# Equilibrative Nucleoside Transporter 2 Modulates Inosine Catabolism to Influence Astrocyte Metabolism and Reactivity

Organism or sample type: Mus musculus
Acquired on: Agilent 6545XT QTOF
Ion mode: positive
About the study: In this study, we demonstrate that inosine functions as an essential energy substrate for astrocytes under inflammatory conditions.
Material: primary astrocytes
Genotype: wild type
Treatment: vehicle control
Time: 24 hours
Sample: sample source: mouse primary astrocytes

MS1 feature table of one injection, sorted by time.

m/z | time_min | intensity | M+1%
391.284 | 15.35 | 3.5e2 | -
125.026 | 15.37 | 3.7e2 | -
119.087 | 15.38 | 2.7e2 | -
82.914 | 15.39 | 3.7e2 | -
91.054 | 15.43 | 3.1e2 | -
123.055 | 15.43 | 2.7e2 | -
78.956 | 15.44 | 3.1e2 | -
109.101 | 15.45 | 2.8e2 | -
112.076 | 15.49 | 2.9e2 | -
124.076 | 15.50 | 5.7e2 | -
485.430 | 15.50 | 3.0e2 | -
169.085 | 15.50 | 2.9e2 | -
225.131 | 15.52 | 3.8e2 | -
104.071 | 15.53 | 3.3e2 | -
162.899 | 15.53 | 3.4e2 | -
146.926 | 15.56 | 4.7e2 | -
184.180 | 15.57 | 3.9e2 | -
101.060 | 15.57 | 3.5e2 | -
195.122 | 15.58 | 4.0e2 | -
196.169 | 15.61 | 3.9e2 | -
425.362 | 15.63 | 2.7e2 | -
142.122 | 15.65 | 2.7e2 | -
93.070 | 15.66 | 3.5e2 | -
153.092 | 15.66 | 2.6e2 | -
100.076 | 15.67 | 5.5e2 | -
77.038 | 15.67 | 4.1e2 | -
97.065 | 15.68 | 7.0e2 | -
113.060 | 15.68 | 3.9e2 | -
118.123 | 15.69 | 3.2e2 | -
79.054 | 15.69 | 2.8e2 | -
109.101 | 15.69 | 2.4e2 | -
195.123 | 15.71 | 3.5e2 | -
112.076 | 15.71 | 3.0e2 | -
391.284 | 15.71 | 3.0e2 | -
99.972 | 15.73 | 3.0e2 | -
82.914 | 15.73 | 3.5e2 | -
115.076 | 15.74 | 2.6e2 | -
101.008 | 15.75 | 3.1e2 | -
81.913 | 15.75 | 3.0e2 | -
143.018 | 15.76 | 3.5e2 | -
162.899 | 15.76 | 3.4e2 | -
78.956 | 15.78 | 3.8e2 | -
142.035 | 15.78 | 2.9e2 | -
139.050 | 15.78 | 2.6e2 | -
139.075 | 15.79 | 3.8e2 | -
97.065 | 15.81 | 5.6e2 | -
169.086 | 15.81 | 2.5e2 | -
119.088 | 15.82 | 3.7e2 | -
123.055 | 15.82 | 2.9e2 | -
118.122 | 15.83 | 3.1e2 | -
82.914 | 15.84 | 3.8e2 | -
94.065 | 15.85 | 3.3e2 | -
77.038 | 15.87 | 4.0e2 | -
485.429 | 15.87 | 2.8e2 | -
139.050 | 15.87 | 2.6e2 | -
393.286 | 15.90 | 3.5e2 | -
195.138 | 15.90 | 3.2e2 | -
124.076 | 15.92 | 4.7e2 | -
101.008 | 15.92 | 2.8e2 | -
